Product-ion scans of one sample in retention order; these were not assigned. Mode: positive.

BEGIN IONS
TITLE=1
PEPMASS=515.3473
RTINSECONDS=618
513.4929 51
513.4349 29
513.3820 100
513.2502 29
512.5171 37
512.4809 33
512.3746 43
512.2540 27
512.0326 26
508.8423 23
427.2556 29
411.2487 29
399.2349 26
321.0833 26
285.2783 56
283.2602 43
263.1472 41
257.2758 34
210.1308 53
187.0347 31
172.1383 29
171.1369 41
137.0129 50
114.1349 27
END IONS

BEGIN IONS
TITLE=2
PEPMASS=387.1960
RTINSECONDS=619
387.1981 100
385.3773 4
385.2545 31
385.1159 7
352.2030 8
342.1964 13
341.2142 8
341.1687 6
320.8545 7
283.1482 7
END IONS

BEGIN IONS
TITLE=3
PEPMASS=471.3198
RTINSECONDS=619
469.4088 100
468.8458 19
467.9231 16
451.3203 25
430.9833 16
423.3244 16
404.3736 21
347.2196 23
313.1362 31
307.2239 31
273.2557 21
95.0822 24
84.0766 30
END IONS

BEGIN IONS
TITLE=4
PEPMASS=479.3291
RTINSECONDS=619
479.3235 100
477.4887 4
465.2268 4
439.2036 5
381.2639 5
321.1794 5
311.2628 6
311.1295 11
145.0835 8
124.9343 14
116.9923 6
98.9845 8
89.0635 7
END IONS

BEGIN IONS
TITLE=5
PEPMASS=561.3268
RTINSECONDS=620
561.3259 100
559.5180 35
559.3801 87
559.3185 4
558.4666 4
557.5803 4
542.5579 5
536.3635 5
530.5301 4
529.2505 4
528.8466 6
515.3221 11
479.3290 8
457.2760 5
394.1010 4
310.3098 4
266.2574 4
231.0918 4
183.0583 4
156.9877 4
152.0952 4
140.0496 5
END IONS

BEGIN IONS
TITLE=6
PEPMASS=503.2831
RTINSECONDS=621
503.2863 100
501.4142 3
501.3222 5
469.3945 3
459.2864 7
458.2924 5
457.2791 20
441.6545 3
437.2329 3
433.0004 3
404.8601 2
402.4210 3
401.2506 3
400.2256 3
399.2288 8
333.9983 3
223.8231 2
165.1601 2
END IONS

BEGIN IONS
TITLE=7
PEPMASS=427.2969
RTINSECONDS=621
427.3027 100
425.2924 9
425.2024 6
381.3092 6
359.2340 5
260.2339 5
205.1700 8
90.9734 6
END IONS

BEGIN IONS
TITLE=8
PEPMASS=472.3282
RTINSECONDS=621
472.3329 100
470.4201 16
469.4197 22
428.9927 14
427.2747 16
398.8263 20
374.2859 14
251.0513 12
END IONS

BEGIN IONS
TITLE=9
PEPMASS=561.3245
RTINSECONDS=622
561.3240 100
559.5138 36
559.3829 64
559.3118 5
558.3521 5
543.5550 3
515.3322 7
515.3130 5
512.9554 4
503.9935 3
472.7028 3
416.2444 3
349.1697 3
330.8368 3
272.2169 4
271.2792 3
263.2401 4
198.0827 3
196.1009 3
166.1689 3
135.1171 3
133.9824 3
124.0874 6
END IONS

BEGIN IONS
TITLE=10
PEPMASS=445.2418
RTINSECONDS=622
445.2414 100
443.3363 12
443.2954 22
399.2363 9
353.1877 4
341.1859 5
341.1460 3
274.2342 4
246.0151 3
208.0997 5
185.1382 4
183.0472 5
165.0926 4
99.0790 4
END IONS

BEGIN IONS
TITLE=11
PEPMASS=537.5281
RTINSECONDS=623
535.3329 13
534.3323 7
521.4045 7
495.3050 8
480.3374 5
426.8076 5
402.9606 7
400.2888 9
381.7989 7
369.7715 5
367.1284 7
311.2971 6
299.3041 25
298.2686 5
285.2994 8
283.2812 63
282.2800 100
282.2511 10
281.2936 18
262.2495 5
177.8167 8
156.0844 8
86.9335 10
END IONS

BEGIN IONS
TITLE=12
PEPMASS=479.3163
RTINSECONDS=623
476.2852 82
459.2639 51
435.2230 49
409.1305 56
329.1428 64
266.0586 64
240.2704 62
202.1262 85
162.1352 67
153.0751 44
145.0842 100
124.9360 56
113.1256 59
107.9668 62
87.0309 82
END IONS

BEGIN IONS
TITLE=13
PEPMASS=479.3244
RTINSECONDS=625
479.3211 100
477.1667 5
476.2798 4
436.9977 5
433.2135 4
432.3664 6
379.1589 6
361.1451 5
311.1312 7
287.9614 5
267.1674 5
186.1571 5
124.9402 15
98.9870 5
97.1026 4
80.9507 5
END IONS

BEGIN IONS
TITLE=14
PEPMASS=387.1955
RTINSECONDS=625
387.1991 100
385.2622 24
341.2105 6
340.3558 4
317.1228 4
295.6942 3
143.0793 4
END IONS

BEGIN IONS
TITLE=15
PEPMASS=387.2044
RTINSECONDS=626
387.1997 100
385.2577 47
342.2033 6
341.1900 16
341.1588 6
328.1766 8
283.1429 4
216.9200 6
190.0447 8
87.0482 11
END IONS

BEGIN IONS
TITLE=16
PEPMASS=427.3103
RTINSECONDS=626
361.1588 58
358.2516 100
314.9542 43
265.2544 60
258.9573 90
END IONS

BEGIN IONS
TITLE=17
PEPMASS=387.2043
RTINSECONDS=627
387.1988 100
385.2591 30
362.1230 3
350.3853 5
344.9553 3
341.1937 12
304.9669 4
283.1505 3
253.8686 6
249.9077 3
219.0156 7
END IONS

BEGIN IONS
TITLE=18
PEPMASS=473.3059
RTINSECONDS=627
473.3100 42
471.4666 4
471.3280 100
432.9606 5
425.3304 5
261.7982 9
133.1051 6
98.9818 4
88.0332 5
END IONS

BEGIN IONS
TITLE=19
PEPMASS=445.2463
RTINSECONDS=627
443.4864 15
443.4270 34
443.3406 63
443.2896 47
441.9873 34
429.4300 16
403.0356 16
399.2406 100
382.6523 27
340.3976 24
226.9231 17
221.0889 18
217.0705 14
121.0949 19
END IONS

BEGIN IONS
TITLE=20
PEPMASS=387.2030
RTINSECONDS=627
387.1978 100
385.2919 11
385.2562 19
342.2028 4
341.1903 11
340.3418 4
335.8410 7
313.2732 5
295.1783 3
274.1396 5
251.0079 4
182.9849 4
80.9447 5
END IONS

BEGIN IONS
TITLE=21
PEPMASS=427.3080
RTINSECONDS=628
427.3038 100
425.3770 7
381.3524 7
345.2756 7
END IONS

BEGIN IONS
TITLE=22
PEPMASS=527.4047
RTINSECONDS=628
527.4009 100
525.8015 4
525.2639 28
525.1299 6
509.5241 7
479.2258 6
439.3626 9
439.3345 7
367.2027 6
351.1372 6
304.9861 6
227.1930 6
164.0776 6
147.0358 6
133.0239 30
115.0718 4
END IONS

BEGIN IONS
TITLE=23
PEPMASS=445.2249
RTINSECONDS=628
443.3287 88
443.2961 64
399.2347 100
397.2610 18
283.1481 20
235.1728 24
226.1217 15
187.0101 24
180.1122 22
147.0655 25
END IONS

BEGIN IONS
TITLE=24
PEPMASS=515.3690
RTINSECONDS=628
513.3829 25
513.0930 31
512.8057 25
512.5129 100
507.2473 25
469.6643 31
444.8104 28
420.2586 28
347.0200 38
340.1219 44
300.2545 31
296.7793 34
283.2528 58
203.1269 70
END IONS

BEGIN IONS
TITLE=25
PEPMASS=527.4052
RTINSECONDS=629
527.4017 100
525.4320 6
525.3748 4
525.2931 5
525.2457 3
524.8420 4
524.5289 3
520.0150 4
519.0638 3
509.4049 3
466.2301 3
439.3362 3
396.9834 4
390.3318 3
363.0107 3
324.1469 6
312.1183 4
276.0305 2
271.2575 4
233.0871 6
208.9136 5
188.0044 6
135.0259 5
133.0228 24
117.0928 5
END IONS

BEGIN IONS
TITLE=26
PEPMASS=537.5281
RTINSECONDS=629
537.5356 62
299.3055 13
283.2802 8
282.2787 100
281.2968 15
END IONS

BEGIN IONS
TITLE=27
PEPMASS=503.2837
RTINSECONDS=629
503.2788 100
501.5354 5
501.3265 7
501.2413 3
500.3619 3
473.1929 5
459.2481 3
458.9918 5
458.2841 4
457.2759 11
455.1878 4
412.2769 4
364.0296 9
353.2459 5
299.0645 4
226.2158 5
225.1034 6
191.1119 5
END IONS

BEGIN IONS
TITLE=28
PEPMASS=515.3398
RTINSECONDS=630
513.4739 37
513.4295 47
513.3340 69
512.7922 59
500.4593 43
489.9660 100
469.3069 100
449.0721 33
422.0526 47
304.8039 47
214.1575 53
200.9487 39
END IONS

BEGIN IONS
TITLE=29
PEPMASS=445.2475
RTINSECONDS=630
445.2426 100
443.3260 13
443.3002 15
443.0092 3
418.3771 4
400.9935 5
400.2353 4
399.2361 11
397.2636 6
341.1973 4
328.1727 6
297.9905 5
284.1678 4
275.0549 4
167.0659 5
END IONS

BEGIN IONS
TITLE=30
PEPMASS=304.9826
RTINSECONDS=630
303.3042 44
303.1346 100
264.9775 89
245.0657 75
199.1638 78
END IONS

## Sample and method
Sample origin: Homo sapiens
Instrument: maXis
Study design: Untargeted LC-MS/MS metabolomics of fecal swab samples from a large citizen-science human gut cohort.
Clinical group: unhealthy (not otherwise specified)
Extract: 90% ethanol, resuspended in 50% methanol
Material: feces
Study: AmericanGut3K dataset
Tags: Fecal
Repository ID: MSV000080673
